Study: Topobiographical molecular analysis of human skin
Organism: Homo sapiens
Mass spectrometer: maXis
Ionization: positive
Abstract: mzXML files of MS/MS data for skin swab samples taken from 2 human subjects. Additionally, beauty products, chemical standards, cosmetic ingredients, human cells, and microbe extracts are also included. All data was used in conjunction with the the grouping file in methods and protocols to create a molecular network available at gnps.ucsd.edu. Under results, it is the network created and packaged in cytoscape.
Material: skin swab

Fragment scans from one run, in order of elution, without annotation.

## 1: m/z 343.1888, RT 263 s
#Ion m/z	norm. int.
163.075	1.00
105.033	0.45
164.079	0.18
106.038	0.07
293.205	0.07
233.112	0.06
311.220	0.06
145.042	0.05
203.083	0.05
291.197	0.05
227.098	0.05
263.216	0.05
325.161	0.05
336.660	0.05
212.011	0.05
221.116	0.05
273.192	0.05
323.081	0.05
326.031	0.05
109.104	0.05
122.071	0.05
181.068	0.05
260.122	0.05
176.145	0.04
200.936	0.04
208.067	0.04
271.181	0.04
197.119	0.04

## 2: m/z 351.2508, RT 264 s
#Ion m/z	norm. int.
349.201	1.00
334.202	0.29
333.205	0.27
201.153	0.26
183.067	0.25
217.086	0.25
95.086	0.24
175.115	0.23
204.057	0.22
246.079	0.22
251.127	0.22
201.898	0.21
333.116	0.21
98.975	0.21
130.062	0.21
185.042	0.21
209.075	0.21
218.108	0.21
155.103	0.20
215.173	0.20
225.030	0.20
271.089	0.20
277.103	0.20
301.158	0.20
334.239	0.20
343.163	0.20
148.085	0.19
152.006	0.19

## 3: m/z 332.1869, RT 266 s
#Ion m/z	norm. int.
149.059	1.00
105.033	0.32
150.062	0.24
294.209	0.07
107.088	0.07
280.236	0.06
312.111	0.06
135.086	0.06
217.143	0.06
254.068	0.06
309.713	0.06
157.124	0.06
158.124	0.05
214.147	0.05
284.187	0.05
293.210	0.05
315.216	0.05
149.009	0.05
187.089	0.05
313.119	0.05
317.198	0.05
202.108	0.04
231.206	0.04
267.195	0.04
278.183	0.04
297.200	0.04
330.155	0.04
106.038	0.04

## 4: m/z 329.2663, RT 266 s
#Ion m/z	norm. int.
149.059	1.00
293.212	0.27
105.033	0.25
157.124	0.14
173.115	0.11
148.897	0.10
146.098	0.09
139.109	0.09
310.157	0.08
151.114	0.07
193.119	0.07
271.125	0.07
109.101	0.07
130.071	0.07
91.056	0.07
107.086	0.07
213.159	0.07
289.024	0.07
107.049	0.06
117.090	0.06
125.095	0.06
149.103	0.06
150.063	0.06
157.082	0.06
176.108	0.06
203.061	0.06
275.190	0.06
277.211	0.06

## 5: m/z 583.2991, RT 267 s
#Ion m/z	norm. int.
581.369	1.00
143.083	0.55
201.134	0.54
581.279	0.45
337.103	0.43
149.091	0.42
318.178	0.41
322.698	0.41
344.652	0.41
355.668	0.41
281.154	0.39
129.070	0.38
293.128	0.38
428.232	0.38
580.348	0.38
108.061	0.35
209.128	0.35
523.211	0.35
171.032	0.34
207.024	0.34
345.166	0.34
409.193	0.32
422.728	0.32
217.084	0.31
271.211	0.31
318.082	0.31
329.108	0.31
172.993	0.30

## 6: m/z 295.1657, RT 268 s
#Ion m/z	norm. int.
211.075	1.00
212.078	0.25
293.212	0.19
105.032	0.17
117.069	0.15
257.255	0.15
213.092	0.13
182.100	0.13
99.046	0.11
125.099	0.10
235.175	0.10
218.158	0.10
229.203	0.10
278.217	0.10
202.082	0.09
263.129	0.09
279.139	0.09
165.083	0.09
196.073	0.09
277.219	0.09
128.056	0.09
261.213	0.09
107.088	0.08
110.107	0.08
165.129	0.08
277.116	0.08
293.137	0.08
121.098	0.08

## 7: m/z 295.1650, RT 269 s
#Ion m/z	norm. int.
211.075	1.00
253.121	0.81
131.048	0.64
237.091	0.56
212.079	0.50
253.084	0.39
277.215	0.33
132.056	0.25
209.115	0.24
107.047	0.23
105.032	0.22
103.052	0.17
123.044	0.17
165.091	0.16
199.075	0.16
241.086	0.14
155.104	0.14
238.094	0.13
149.055	0.12
149.099	0.12
149.134	0.12
224.088	0.12
254.121	0.11
273.119	0.11
191.105	0.11
141.072	0.10
169.126	0.10
177.128	0.10

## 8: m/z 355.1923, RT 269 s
#Ion m/z	norm. int.
295.131	1.00
253.121	0.47
211.076	0.38
237.089	0.28
253.086	0.25
131.049	0.19
296.137	0.19
241.084	0.16
353.231	0.15
132.055	0.14
103.053	0.14
107.048	0.13
183.079	0.12
199.076	0.12
105.033	0.11
212.084	0.10
297.144	0.08
133.062	0.06
147.079	0.06
238.092	0.06
167.102	0.06
185.981	0.06
221.077	0.06
136.841	0.05
104.063	0.05
155.058	0.05
323.659	0.05
211.146	0.05

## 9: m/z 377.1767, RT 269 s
#Ion m/z	norm. int.
375.212	1.00
257.119	0.71
105.034	0.64
341.154	0.58
255.102	0.56
159.102	0.51
228.139	0.51
170.094	0.49
232.090	0.49
333.105	0.49
123.119	0.47
194.121	0.47
253.118	0.47
277.116	0.47
321.142	0.47
366.179	0.47
135.042	0.44
149.093	0.44
201.164	0.44
247.091	0.44
295.136	0.44
331.156	0.44
333.181	0.44
95.084	0.42
149.059	0.42
292.193	0.42
313.200	0.42
361.235	0.42

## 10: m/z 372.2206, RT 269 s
#Ion m/z	norm. int.
295.133	1.00
211.073	0.31
199.074	0.29
237.092	0.26
253.087	0.26
296.135	0.25
212.079	0.24
253.123	0.24
132.056	0.20
199.125	0.17
241.082	0.13
229.141	0.11
105.029	0.10
335.151	0.09
105.073	0.09
107.049	0.09
128.063	0.09
151.110	0.09
229.074	0.09
254.101	0.09
309.146	0.09
355.161	0.09
131.050	0.09
197.059	0.09
267.091	0.08
295.027	0.08
299.201	0.08
307.205	0.08

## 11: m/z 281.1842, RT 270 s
#Ion m/z	norm. int.
211.075	1.00
133.064	0.68
107.048	0.58
123.044	0.46
199.073	0.41
187.111	0.38
131.084	0.32
225.091	0.32
117.070	0.30
239.105	0.27
147.080	0.26
213.093	0.26
163.076	0.23
171.116	0.23
212.079	0.22
173.096	0.17
197.056	0.15
115.058	0.15
130.076	0.14
226.094	0.14
240.110	0.14
105.034	0.12
258.083	0.12
128.060	0.12
134.069	0.12
263.141	0.12
124.047	0.12
155.083	0.11

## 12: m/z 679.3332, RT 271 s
#Ion m/z	norm. int.
365.136	1.00
337.104	0.51
366.139	0.30
338.108	0.16
97.064	0.06
339.198	0.05
305.181	0.05
382.034	0.05
180.996	0.05
201.131	0.05
367.136	0.05
375.179	0.05
282.026	0.04
576.363	0.04
663.330	0.04
126.059	0.04
199.100	0.04
230.068	0.04
293.111	0.04
324.131	0.04
529.176	0.04
232.120	0.04
676.446	0.04
129.066	0.04
172.089	0.04
192.148	0.04
227.155	0.04
229.074	0.04

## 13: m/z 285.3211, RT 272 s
#Ion m/z	norm. int.
240.231	1.00
241.236	0.17
253.084	0.04
242.241	0.03
283.152	0.03
229.131	0.02
131.089	0.02
193.064	0.02
197.116	0.02
237.213	0.02
241.099	0.02
255.147	0.02
172.102	0.02
113.879	0.02
169.067	0.02
209.125	0.02
240.285	0.02
247.241	0.02
262.075	0.02
130.055	0.02
111.075	0.02
121.065	0.02
175.057	0.02
211.084	0.02
249.183	0.02
117.090	0.02
149.101	0.02
220.065	0.02

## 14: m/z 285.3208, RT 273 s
#Ion m/z	norm. int.
240.231	1.00
241.237	0.18
106.085	0.17
283.150	0.15
113.059	0.12
139.110	0.09
114.060	0.09
123.037	0.08
184.099	0.08
220.062	0.08
178.095	0.07
231.098	0.07
240.186	0.07
244.134	0.07
264.113	0.07
96.997	0.07
200.080	0.07
237.112	0.07
255.112	0.07
105.035	0.07
121.100	0.07
149.093	0.07
177.110	0.07
200.137	0.07
209.144	0.07
254.128	0.07
175.075	0.06
214.040	0.06

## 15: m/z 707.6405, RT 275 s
#Ion m/z	norm. int.
365.135	1.00
366.135	0.24
131.084	0.10
147.080	0.10
397.161	0.08
165.058	0.08
373.233	0.08
619.855	0.08
143.069	0.07
197.119	0.07
133.099	0.07
253.109	0.07
399.256	0.07
651.405	0.07
305.088	0.07
306.175	0.07
345.202	0.07
495.094	0.07
643.404	0.07
645.372	0.07
162.118	0.06
383.204	0.06
449.118	0.06
546.861	0.06
199.123	0.06
304.160	0.06
339.105	0.06
367.145	0.06

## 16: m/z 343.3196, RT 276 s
#Ion m/z	norm. int.
240.232	1.00
163.075	0.20
241.235	0.15
105.033	0.14
183.172	0.01
164.076	0.01

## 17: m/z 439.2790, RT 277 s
#Ion m/z	norm. int.
437.252	1.00
245.084	0.76
436.279	0.59
211.144	0.50
116.081	0.48
321.159	0.48
169.074	0.47
149.074	0.45
246.089	0.43
419.219	0.43
197.015	0.41
301.137	0.41
149.130	0.40
163.077	0.40
312.153	0.40
408.116	0.40
97.066	0.38
144.096	0.38
247.097	0.38
317.114	0.38
340.211	0.38
353.235	0.38
403.758	0.38
433.233	0.38
184.120	0.36
235.095	0.36
264.110	0.36
275.233	0.36

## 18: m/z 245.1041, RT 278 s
#Ion m/z	norm. int.
181.095	1.00
217.056	1.00
233.042	1.00
139.114	0.96
163.075	0.86
197.007	0.86
229.125	0.86
209.146	0.82
210.171	0.82
159.120	0.79
171.100	0.79
142.129	0.75
183.029	0.75
157.018	0.71
159.037	0.71
205.078	0.71
219.090	0.71
227.074	0.68
135.076	0.64
226.127	0.64

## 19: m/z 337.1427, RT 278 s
#Ion m/z	norm. int.
335.220	1.00
245.157	0.13
177.962	0.13
335.183	0.13
243.091	0.12
285.153	0.12
317.214	0.12
304.882	0.11
191.068	0.11
201.162	0.11
207.127	0.11
168.075	0.10
241.124	0.10
260.086	0.10
295.044	0.10
297.128	0.10
316.669	0.10
110.955	0.10
141.017	0.10
150.988	0.09
187.127	0.09
195.106	0.09
195.959	0.09

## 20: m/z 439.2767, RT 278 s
#Ion m/z	norm. int.
164.063	1.00
245.074	1.00
437.260	0.83
233.077	0.78
236.136	0.66
121.104	0.63
344.283	0.63
370.289	0.63
108.973	0.56
217.078	0.56
237.078	0.56
238.108	0.56
269.073	0.56
282.160	0.56
285.086	0.56
344.165	0.56
367.124	0.56
407.281	0.56
247.166	0.54
391.181	0.54
193.128	0.51
201.074	0.51
303.159	0.51
306.022	0.51
342.397	0.51
403.259	0.51
424.267	0.51
115.073	0.49

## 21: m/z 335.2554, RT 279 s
#Ion m/z	norm. int.
150.063	1.00
149.059	0.88
105.033	0.70
106.040	0.30
258.147	0.27
296.737	0.25
154.099	0.24
169.059	0.24
215.033	0.24
263.061	0.24
174.103	0.24
261.218	0.24
113.127	0.23
187.182	0.23
223.169	0.23
297.238	0.23
109.062	0.22
153.091	0.22
171.888	0.22
234.236	0.22
247.169	0.22
284.690	0.22
309.059	0.22
112.085	0.21
127.111	0.21
194.091	0.21
197.010	0.21
210.113	0.21

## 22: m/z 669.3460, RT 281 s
#Ion m/z	norm. int.
129.067	1.00
359.213	0.91
609.244	0.89
169.098	0.77
353.189	0.77
131.086	0.75
111.079	0.73
365.132	0.73
460.681	0.70
651.102	0.70
191.116	0.66
209.129	0.66
217.128	0.66
222.105	0.61
609.296	0.61
625.317	0.59
123.079	0.57
229.143	0.57
371.223	0.57
106.076	0.55
121.067	0.55
347.200	0.55
359.175	0.55
412.217	0.55
466.040	0.55
479.936	0.55
161.097	0.52
315.156	0.52

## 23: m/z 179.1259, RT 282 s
#Ion m/z	norm. int.
123.043	1.00
161.095	0.69
105.034	0.30
173.051	0.26
124.049	0.22
99.970	0.20
177.128	0.20
164.033	0.19
128.953	0.17
137.097	0.17
139.076	0.17
155.041	0.17
113.960	0.17
158.066	0.17
160.074	0.17

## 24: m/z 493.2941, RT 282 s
#Ion m/z	norm. int.
249.111	1.00
439.192	1.00
227.131	0.85
296.197	0.85
193.131	0.82
281.129	0.82
91.056	0.79
149.059	0.79
103.053	0.73
126.091	0.73
181.055	0.73
336.168	0.73
407.261	0.73
99.044	0.70
179.006	0.70
232.111	0.70
163.102	0.67
168.076	0.67
211.066	0.67
229.041	0.67
335.177	0.67
425.020	0.67
431.108	0.67
459.266	0.67
107.051	0.64
109.099	0.64
201.122	0.64
239.164	0.64

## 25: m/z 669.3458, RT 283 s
#Ion m/z	norm. int.
288.292	1.00
163.078	0.85
609.268	0.83
142.079	0.80
104.059	0.75
667.251	0.73
572.199	0.70
245.054	0.68
95.088	0.65
225.113	0.65
395.902	0.65
115.056	0.63
271.094	0.63
286.138	0.63
322.994	0.63
453.201	0.63
609.229	0.63
653.941	0.63
243.035	0.60
420.263	0.60
660.327	0.60
101.039	0.58
169.129	0.58
181.100	0.58
197.013	0.58
211.071	0.58
212.150	0.58
233.151	0.58

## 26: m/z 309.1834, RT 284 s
#Ion m/z	norm. int.
161.058	1.00
235.077	0.71
277.121	0.58
119.048	0.49
162.068	0.43
267.102	0.41
137.061	0.39
163.075	0.35
255.101	0.35
187.077	0.34
146.040	0.33
147.044	0.32
133.065	0.31
201.089	0.30
185.094	0.27
130.041	0.24
293.214	0.23
103.052	0.22
177.058	0.22
181.067	0.22
128.062	0.21
229.087	0.21
141.067	0.20
131.046	0.20
281.151	0.20
179.081	0.19
116.062	0.18
107.045	0.17

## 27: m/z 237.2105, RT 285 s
#Ion m/z	norm. int.
163.073	1.00
105.033	0.57
164.074	0.22
127.110	0.20
151.110	0.18
135.112	0.10
194.085	0.10
191.179	0.09
217.078	0.09
155.110	0.09
179.099	0.09
106.060	0.09
228.118	0.09
115.058	0.08
121.034	0.08
128.117	0.08
149.093	0.08
175.146	0.08
228.097	0.08
125.092	0.08
178.995	0.08
191.135	0.08
205.092	0.08
92.057	0.07
106.037	0.07
123.089	0.07
123.110	0.07
127.079	0.07

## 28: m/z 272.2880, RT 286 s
#Ion m/z	norm. int.
100.074	1.00
254.248	0.47
245.104	0.31
146.091	0.30
159.050	0.29
125.103	0.27
188.151	0.26
213.110	0.26
95.082	0.25
173.100	0.25
175.110	0.25
254.157	0.25

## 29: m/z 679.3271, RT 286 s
#Ion m/z	norm. int.
365.135	1.00
337.105	0.58
366.137	0.22
338.110	0.13
367.136	0.09
677.386	0.06
646.362	0.05
645.360	0.05
339.113	0.04
381.186	0.04
460.276	0.04
91.058	0.04
209.092	0.04
321.017	0.04
441.762	0.04
676.958	0.04
677.343	0.04
189.096	0.04
498.657	0.04
587.365	0.04
259.173	0.04
420.678	0.04
560.371	0.04
139.109	0.03
371.219	0.03
528.083	0.03
171.081	0.03
196.054	0.03

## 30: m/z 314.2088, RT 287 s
#Ion m/z	norm. int.
149.059	1.00
297.148	0.72
105.033	0.19
298.155	0.15
279.135	0.14
106.035	0.13
150.062	0.13
237.095	0.09
99.077	0.09
307.164	0.08
106.076	0.07
139.111	0.07
165.129	0.07
161.102	0.06
125.059	0.06
186.046	0.06
241.074	0.06
287.121	0.06
181.060	0.06
183.086	0.06
211.076	0.06
186.095	0.06
261.110	0.06
293.179	0.06
296.145	0.06
122.108	0.05
166.079	0.05
198.147	0.05

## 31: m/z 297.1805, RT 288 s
#Ion m/z	norm. int.
279.137	1.00
237.089	0.80
280.141	0.25
177.163	0.22
99.081	0.22
279.233	0.20
211.077	0.19
107.086	0.18
238.096	0.17
183.079	0.17
137.135	0.15
167.142	0.15
105.033	0.15
149.132	0.15
165.066	0.15
199.075	0.15
295.183	0.15
203.085	0.14
277.218	0.14
103.055	0.14
275.254	0.14
194.069	0.13
213.087	0.13
181.064	0.13
225.092	0.12
221.190	0.12
126.062	0.11
91.054	0.11

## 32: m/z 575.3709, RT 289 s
#Ion m/z	norm. int.
337.106	1.00
261.109	0.66
557.287	0.39
338.110	0.23
365.140	0.22
335.216	0.19
539.282	0.19
521.274	0.17
540.301	0.16
214.115	0.16
387.202	0.16
401.217	0.16
227.129	0.13
245.136	0.13
366.142	0.13
369.186	0.12
540.352	0.12
107.049	0.11
223.125	0.11
229.182	0.11
573.342	0.11
185.123	0.10
233.115	0.10
277.192	0.10
416.172	0.10
528.280	0.10
93.070	0.10
165.091	0.10

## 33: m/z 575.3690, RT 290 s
#Ion m/z	norm. int.
337.104	1.00
261.110	0.58
365.135	0.34
227.126	0.30
338.106	0.23
401.217	0.21
387.202	0.19
335.220	0.16
213.115	0.13
125.096	0.13
557.293	0.12
539.284	0.11
369.188	0.10
415.236	0.10
366.140	0.10
245.135	0.09
521.277	0.08
416.232	0.08
558.295	0.08
262.111	0.07
507.970	0.06
521.339	0.06
513.281	0.06
541.303	0.06
218.072	0.05
389.214	0.05
207.141	0.05
263.119	0.05

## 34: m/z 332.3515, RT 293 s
#Ion m/z	norm. int.
149.059	1.00
105.033	0.23
150.063	0.15
297.243	0.05
111.083	0.05
251.095	0.04
193.194	0.04
202.110	0.04
189.126	0.04
141.093	0.04
197.133	0.04
325.730	0.04
235.202	0.04
124.116	0.03
181.154	0.03
252.063	0.03
314.824	0.03
107.039	0.03
111.119	0.03
136.972	0.03
151.074	0.03
257.104	0.03
278.226	0.03
289.196	0.03
322.173	0.03
107.082	0.03
193.153	0.03
252.091	0.03

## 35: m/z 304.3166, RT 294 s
#Ion m/z	norm. int.
256.262	1.00
228.106	0.83
150.105	0.77
275.086	0.74
283.919	0.74
193.164	0.71
160.082	0.69
211.101	0.69
233.024	0.69
257.265	0.69
274.172	0.66
286.070	0.66
293.145	0.66
112.983	0.63
173.063	0.63
242.252	0.63
264.210	0.63
284.056	0.63
107.084	0.60
148.170	0.60
235.007	0.60
238.003	0.60
213.862	0.57
249.173	0.57
269.054	0.57
283.035	0.57
113.057	0.54
159.115	0.54

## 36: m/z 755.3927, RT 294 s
#Ion m/z	norm. int.
195.115	1.00
515.213	0.57
128.058	0.45
391.236	0.44
253.155	0.40
753.397	0.40
297.694	0.39
587.321	0.38
456.258	0.37
610.176	0.35
159.087	0.33
170.120	0.33
183.112	0.33
366.131	0.33
672.862	0.33
131.086	0.32
168.091	0.32
642.345	0.32
120.082	0.31
193.078	0.31
241.191	0.31
410.755	0.31
494.249	0.31
600.193	0.31
143.114	0.30
155.080	0.30
157.120	0.30
315.114	0.30

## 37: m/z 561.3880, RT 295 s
#Ion m/z	norm. int.
543.318	1.00
227.129	0.71
373.224	0.71
401.216	0.71
213.112	0.64
525.304	0.62
369.228	0.60
355.212	0.58
387.239	0.54
544.318	0.48
231.123	0.36
356.213	0.34
384.205	0.33
526.312	0.32
374.226	0.31
415.232	0.29
245.138	0.27
171.103	0.21
125.096	0.17
398.228	0.17
112.083	0.16
402.219	0.16
416.238	0.16
214.106	0.16
389.233	0.16
293.205	0.16
383.207	0.15
325.235	0.15

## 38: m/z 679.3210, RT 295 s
#Ion m/z	norm. int.
365.135	1.00
337.104	0.52
366.137	0.24
338.107	0.23
367.140	0.11
335.218	0.06
339.118	0.05
679.328	0.05
548.890	0.04
388.237	0.04
374.188	0.04
485.733	0.04
228.127	0.04
323.126	0.04
349.159	0.04
617.348	0.04
677.394	0.04
131.082	0.03
219.072	0.03
263.124	0.03
329.200	0.03
438.283	0.03
574.341	0.03
625.356	0.03
167.105	0.03
366.195	0.03
511.139	0.03
119.087	0.03

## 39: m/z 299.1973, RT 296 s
#Ion m/z	norm. int.
107.049	1.00
163.075	0.15
133.064	0.15
108.050	0.09
297.201	0.08
279.207	0.07
223.095	0.07
190.155	0.07
105.067	0.06
235.074	0.06
265.216	0.06
115.049	0.06
197.087	0.06
199.072	0.06
219.095	0.06
241.086	0.06
259.255	0.06
105.032	0.05
161.103	0.05
164.078	0.05
239.232	0.05
256.116	0.05
167.109	0.05
245.222	0.05
103.077	0.05
113.064	0.05
145.064	0.05
187.116	0.05

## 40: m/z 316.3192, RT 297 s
#Ion m/z	norm. int.
149.060	1.00
105.033	0.21
150.062	0.16
298.274	0.10
280.263	0.09
107.046	0.07
111.117	0.04
106.034	0.04
307.132	0.03
264.242	0.03
125.098	0.03
205.160	0.03
300.293	0.02
104.067	0.02
178.069	0.02
184.139	0.02
105.008	0.02
109.100	0.02
145.102	0.02
157.102	0.02
217.858	0.02
242.246	0.02
245.088	0.02
265.219	0.02
269.200	0.02
294.164	0.02
115.998	0.02
163.054	0.02

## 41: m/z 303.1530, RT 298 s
#Ion m/z	norm. int.
163.076	1.00
149.059	0.62
151.035	0.62
226.099	0.48
137.093	0.43
220.053	0.43
120.089	0.41
175.060	0.41
281.162	0.41
105.069	0.39
147.112	0.39
165.129	0.39
218.878	0.39
276.184	0.39
113.062	0.38
141.090	0.38
97.060	0.34
109.104	0.34
227.203	0.34
233.127	0.34
259.177	0.34
271.129	0.34
299.102	0.34
105.034	0.33
119.080	0.33
131.000	0.33
152.119	0.33
189.153	0.33

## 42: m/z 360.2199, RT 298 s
#Ion m/z	norm. int.
163.074	1.00
105.034	0.37
164.080	0.19
106.035	0.08
235.208	0.07
319.168	0.07
248.014	0.06
260.135	0.05
158.091	0.05
186.038	0.05
189.112	0.05
216.048	0.05
217.084	0.05
165.078	0.05
165.216	0.05
259.238	0.05
276.101	0.05
288.983	0.05
330.147	0.05
127.115	0.05
146.072	0.05
227.161	0.05
261.146	0.05
291.137	0.05
303.156	0.05
327.210	0.05
341.118	0.05
107.037	0.04

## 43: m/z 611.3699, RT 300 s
#Ion m/z	norm. int.
609.309	1.00
171.105	0.97
227.130	0.81
249.183	0.81
351.180	0.81
327.184	0.77
442.259	0.77
95.086	0.74
105.028	0.74
249.151	0.74
309.174	0.74
478.187	0.74
479.148	0.74
575.356	0.74
596.366	0.74
121.098	0.71
195.061	0.71
351.136	0.71
359.231	0.71
388.026	0.71
189.112	0.68
211.008	0.68
227.050	0.68
229.095	0.68
313.197	0.68
329.133	0.68
329.158	0.68
337.099	0.68

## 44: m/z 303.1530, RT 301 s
#Ion m/z	norm. int.
267.172	1.00
294.082	0.93
191.023	0.90
219.086	0.90
230.204	0.90
262.123	0.90
94.074	0.86
275.124	0.86
281.159	0.86
243.089	0.83
286.128	0.83
256.177	0.79
205.078	0.76
253.083	0.76
279.016	0.76
109.103	0.72
113.091	0.72
264.132	0.72
287.198	0.72
155.050	0.69
187.135	0.69
267.052	0.69
105.036	0.66
133.079	0.66
161.127	0.66
170.107	0.66
222.027	0.66
274.060	0.66

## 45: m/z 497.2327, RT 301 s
#Ion m/z	norm. int.
261.108	1.00
337.105	0.58
474.494	0.48
297.145	0.47
495.255	0.44
361.267	0.39
483.283	0.39
189.161	0.38
219.139	0.38
145.105	0.36
329.173	0.36
336.160	0.36
125.095	0.35
162.146	0.35
340.116	0.35
385.195	0.35
447.321	0.35
120.085	0.33
152.066	0.33
175.146	0.33
185.087	0.33
185.136	0.33
267.087	0.33
309.212	0.33
363.222	0.33
373.056	0.33
119.082	0.32
123.117	0.32

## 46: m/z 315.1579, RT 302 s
#Ion m/z	norm. int.
149.059	1.00
105.034	0.39
150.063	0.23
279.221	0.12
280.236	0.08
248.988	0.08
251.208	0.07
200.138	0.06
183.032	0.06
197.144	0.06
137.097	0.06
272.856	0.06
295.130	0.06
237.151	0.06
125.093	0.05
235.107	0.05
151.989	0.05
155.103	0.05
171.032	0.05
193.142	0.05
250.843	0.05
280.156	0.05
289.156	0.05
173.964	0.05
238.114	0.05
140.110	0.05
179.139	0.05
195.139	0.05

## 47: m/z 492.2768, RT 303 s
#Ion m/z	norm. int.
149.059	1.00
341.104	0.31
149.025	0.25
105.035	0.23
193.087	0.18
150.064	0.17
125.057	0.16
109.065	0.16
419.884	0.14
307.160	0.13
117.094	0.13
265.101	0.13
342.102	0.12
313.211	0.12
127.075	0.11
490.322	0.10
231.137	0.10
334.220	0.10
385.161	0.10
453.299	0.10
105.067	0.09
145.047	0.09
263.087	0.09
334.155	0.09
345.114	0.09
211.100	0.09
249.195	0.09
289.244	0.09

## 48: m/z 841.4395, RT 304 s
#Ion m/z	norm. int.
279.180	1.00
601.258	0.96
542.241	0.94
143.086	0.83
117.069	0.81
701.323	0.76
157.098	0.67
205.098	0.59
698.581	0.59
661.285	0.57
837.394	0.56
141.070	0.54
181.103	0.52
209.134	0.52
237.164	0.52
129.068	0.50
132.089	0.50
384.974	0.50
153.070	0.48
283.146	0.48
609.519	0.48
781.322	0.48
119.085	0.46
147.083	0.46
285.100	0.46
400.221	0.46
459.313	0.46
462.236	0.46

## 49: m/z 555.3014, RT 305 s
#Ion m/z	norm. int.
173.131	1.00
227.127	0.82
143.106	0.69
439.258	0.63
495.218	0.61
553.252	0.57
119.085	0.55
305.208	0.55
553.376	0.55
175.117	0.51
227.159	0.51
293.210	0.51
400.246	0.49
479.157	0.49
479.218	0.49
482.287	0.49
535.226	0.49
109.064	0.47
209.114	0.47
446.240	0.47
539.364	0.47
550.307	0.47
145.099	0.45
174.148	0.45
194.016	0.45
211.167	0.45
245.136	0.45
247.989	0.45

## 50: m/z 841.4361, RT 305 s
#Ion m/z	norm. int.
161.097	1.00
182.108	0.96
143.086	0.92
279.176	0.83
221.128	0.81
839.364	0.71
601.259	0.69
93.074	0.60
369.207	0.58
464.256	0.58
105.069	0.56
125.061	0.56
567.681	0.56
663.893	0.56
130.970	0.54
146.077	0.54
169.097	0.54
171.123	0.54
178.079	0.54
239.060	0.54
245.143	0.54
283.159	0.54
774.330	0.54
91.054	0.52
189.090	0.52
481.221	0.52
653.529	0.52
192.091	0.50

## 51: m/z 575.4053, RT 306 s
#Ion m/z	norm. int.
387.238	1.00
227.128	0.77
557.333	0.68
369.226	0.51
337.104	0.50
539.321	0.48
415.234	0.42
245.140	0.41
558.338	0.34
388.242	0.27
338.109	0.24
365.134	0.24
261.111	0.21
397.219	0.18
125.096	0.18
416.235	0.15
540.323	0.15
228.132	0.12
370.234	0.11
293.207	0.09
399.238	0.09
366.141	0.08
389.239	0.08
171.100	0.07
121.100	0.06
189.114	0.06
367.250	0.06
541.330	0.06
